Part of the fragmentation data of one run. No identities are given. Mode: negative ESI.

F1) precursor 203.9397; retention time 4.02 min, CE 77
106.0413 : 999;
203.9397 : 108

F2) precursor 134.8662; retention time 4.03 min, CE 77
99.9258 : 10;
134.8657 : 999

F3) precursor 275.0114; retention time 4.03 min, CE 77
56.9799 : 88;
106.0414 : 999;
135.9604 : 106;
223.8804 : 86;
275.0109 : 152

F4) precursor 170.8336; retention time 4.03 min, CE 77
170.8337 : 999;
171.0683 : 145;
171.1022 : 108;
171.1397 : 241

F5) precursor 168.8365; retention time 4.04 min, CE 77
58.0496 : 120;
152.3625 : 170;
168.8368 : 999

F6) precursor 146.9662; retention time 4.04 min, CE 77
41.0146 : 75;
45.9934 : 36;
61.9885 : 999;
71.0505 : 97;
93.9854 : 30;
127.0267 : 42

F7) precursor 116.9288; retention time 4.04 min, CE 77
59.0140 : 139;
90.0098 : 74;
99.9259 : 385;
116.9284 : 999

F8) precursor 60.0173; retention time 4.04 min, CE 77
59.9854 : 9;
60.0173 : 999

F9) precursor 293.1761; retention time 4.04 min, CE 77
71.0142 : 48;
106.0413 : 49;
192.1163 : 74;
193.1602 : 51;
194.9730 : 60;
218.0957 : 32;
220.1474 : 531;
221.1550 : 999;
236.1058 : 583;
274.8817 : 52

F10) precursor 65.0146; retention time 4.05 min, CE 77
64.0069 : 41;
65.0147 : 999

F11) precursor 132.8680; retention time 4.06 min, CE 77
44.9616 : 6;
65.0147 : 29;
91.0304 : 7;
106.0412 : 16;
132.8682 : 999

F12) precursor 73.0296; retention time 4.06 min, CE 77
52.7712 : 22;
73.0296 : 999

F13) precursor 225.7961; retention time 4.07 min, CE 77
123.9023 : 272;
125.9001 : 999;
127.8980 : 249;
225.7967 : 163

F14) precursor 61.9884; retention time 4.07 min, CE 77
45.9936 : 57;
61.9885 : 999

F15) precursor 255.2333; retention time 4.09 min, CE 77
61.9885 : 44;
255.2333 : 999

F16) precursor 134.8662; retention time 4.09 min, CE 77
99.9260 : 7;
134.8657 : 999

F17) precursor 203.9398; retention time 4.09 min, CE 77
106.0413 : 999;
203.9398 : 87

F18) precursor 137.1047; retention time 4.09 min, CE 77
59.0139 : 78;
92.9770 : 58;
137.1048 : 999

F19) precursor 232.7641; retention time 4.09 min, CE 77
64.0150 : 138;
132.8683 : 692;
134.8655 : 999;
154.9482 : 190;
214.9145 : 639;
232.7659 : 251

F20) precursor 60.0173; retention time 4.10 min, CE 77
59.9855 : 12;
60.0173 : 999

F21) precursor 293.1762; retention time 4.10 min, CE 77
71.0141 : 66;
96.9603 : 35;
192.1162 : 77;
193.1600 : 55;
194.9739 : 39;
209.2089 : 36;
218.0956 : 33;
220.1474 : 611;
221.1549 : 999;
236.1059 : 696;
274.8819 : 60

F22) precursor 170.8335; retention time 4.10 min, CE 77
65.0147 : 219;
144.0574 : 244;
170.8334 : 999

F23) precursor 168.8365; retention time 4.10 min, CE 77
69.9347 : 118;
72.0093 : 148;
94.9701 : 143;
144.1181 : 142;
152.0618 : 130;
168.8367 : 999

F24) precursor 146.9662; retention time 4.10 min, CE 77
45.9936 : 45;
61.9885 : 999;
71.0504 : 68;
120.0571 : 40

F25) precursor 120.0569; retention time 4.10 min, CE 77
43.5889 : 150;
45.2195 : 159;
54.7992 : 143;
61.9887 : 468;
64.7773 : 147;
120.0570 : 999

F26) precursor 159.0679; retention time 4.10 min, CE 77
48.0650 : 487;
65.0149 : 605;
99.9258 : 617;
114.9204 : 999;
116.9287 : 723

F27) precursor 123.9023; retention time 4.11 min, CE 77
41.0147 : 117;
82.0301 : 49;
82.0409 : 61;
94.0298 : 41;
112.1249 : 39;
123.9023 : 999

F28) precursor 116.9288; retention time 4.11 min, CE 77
51.6083 : 31;
56.6471 : 28;
59.0138 : 52;
80.2719 : 36;
99.9260 : 372;
116.9287 : 999

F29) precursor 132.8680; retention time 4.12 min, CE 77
65.0145 : 18;
106.0411 : 7;
132.8681 : 999

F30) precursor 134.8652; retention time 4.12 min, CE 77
99.9259 : 8;
134.8657 : 999

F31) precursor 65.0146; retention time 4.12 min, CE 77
64.0067 : 81;
65.0147 : 999

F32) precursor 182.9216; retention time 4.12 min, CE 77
59.0141 : 112;
83.0252 : 999;
94.9756 : 96;
114.9211 : 162;
182.9216 : 244

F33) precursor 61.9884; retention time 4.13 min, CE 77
45.9935 : 65;
61.9885 : 999

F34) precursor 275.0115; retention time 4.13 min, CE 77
106.0413 : 999;
135.1173 : 95;
170.2141 : 104;
237.2895 : 91

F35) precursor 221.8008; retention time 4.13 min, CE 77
123.9023 : 999;
221.8013 : 142

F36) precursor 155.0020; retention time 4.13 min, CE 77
85.4641 : 999

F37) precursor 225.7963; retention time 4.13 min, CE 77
123.9025 : 191;
125.9001 : 999;
127.8980 : 235;
225.7974 : 155

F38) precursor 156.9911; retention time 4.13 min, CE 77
59.0140 : 999;
65.0145 : 140;
112.9228 : 459;
130.0415 : 180

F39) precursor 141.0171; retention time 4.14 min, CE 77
59.0139 : 999

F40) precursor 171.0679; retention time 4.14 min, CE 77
50.9171 : 609;
65.0143 : 999;
171.0681 : 961

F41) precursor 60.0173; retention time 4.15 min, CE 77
59.9855 : 10;
60.0173 : 999

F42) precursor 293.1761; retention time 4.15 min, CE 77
71.0138 : 68;
192.1153 : 49;
193.1611 : 38;
194.9738 : 69;
220.1470 : 611;
221.1550 : 999;
221.1824 : 47;
236.1058 : 529;
274.8822 : 64

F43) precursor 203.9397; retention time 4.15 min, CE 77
106.0413 : 999;
125.9001 : 30;
153.1879 : 30;
203.9388 : 145

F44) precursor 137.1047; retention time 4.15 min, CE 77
59.0139 : 95;
83.0141 : 38;
92.9771 : 49;
137.1047 : 999

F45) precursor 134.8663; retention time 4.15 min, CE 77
72.0471 : 6;
99.9257 : 11;
134.8656 : 999

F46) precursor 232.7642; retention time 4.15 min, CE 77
132.8681 : 809;
134.8656 : 999;
214.9143 : 194;
232.7644 : 129

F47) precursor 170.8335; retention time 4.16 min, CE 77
154.0703 : 75;
170.8335 : 999

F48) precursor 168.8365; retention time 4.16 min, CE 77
40.8025 : 93;
42.8897 : 89;
48.4283 : 94;
64.7716 : 92;
69.0100 : 117;
94.0456 : 100;
96.1820 : 93;
124.6753 : 107;
132.5461 : 92;
139.6660 : 103;
168.8368 : 999

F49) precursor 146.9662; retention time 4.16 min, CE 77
45.9935 : 46;
61.9885 : 999;
71.0505 : 125;
83.8847 : 37;
99.0791 : 39;
105.0463 : 41

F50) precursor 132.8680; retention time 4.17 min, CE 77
65.0146 : 21;
106.0413 : 20;
132.8681 : 999

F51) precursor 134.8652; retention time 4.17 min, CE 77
99.9258 : 10;
134.8657 : 999

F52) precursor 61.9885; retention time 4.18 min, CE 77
45.9935 : 67;
61.9885 : 999

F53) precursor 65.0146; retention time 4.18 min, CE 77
64.0068 : 31;
65.0147 : 999

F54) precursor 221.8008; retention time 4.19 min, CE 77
123.9023 : 999;
221.7997 : 116

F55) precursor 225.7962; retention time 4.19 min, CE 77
123.9023 : 337;
125.9002 : 999;
127.8978 : 302;
194.1202 : 53;
225.7965 : 255

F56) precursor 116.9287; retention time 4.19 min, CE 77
47.9589 : 32;
99.9260 : 333;
101.9838 : 33;
116.9287 : 999

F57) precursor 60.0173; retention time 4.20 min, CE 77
59.9855 : 5;
60.0173 : 999

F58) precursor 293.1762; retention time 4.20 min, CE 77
71.0140 : 46;
96.9606 : 36;
192.1164 : 38;
220.1471 : 514;
221.1551 : 999;
236.1059 : 518;
274.8817 : 43

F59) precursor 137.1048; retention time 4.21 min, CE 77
57.9405 : 19;
59.0139 : 70;
87.0316 : 21;
92.9774 : 55;
137.1048 : 999

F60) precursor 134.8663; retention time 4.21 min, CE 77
99.9260 : 7;
134.8657 : 999

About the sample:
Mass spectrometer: Thermo Orbitrap Exploris 240
Run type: pooled QC
Run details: material: Bacterial cells
Title: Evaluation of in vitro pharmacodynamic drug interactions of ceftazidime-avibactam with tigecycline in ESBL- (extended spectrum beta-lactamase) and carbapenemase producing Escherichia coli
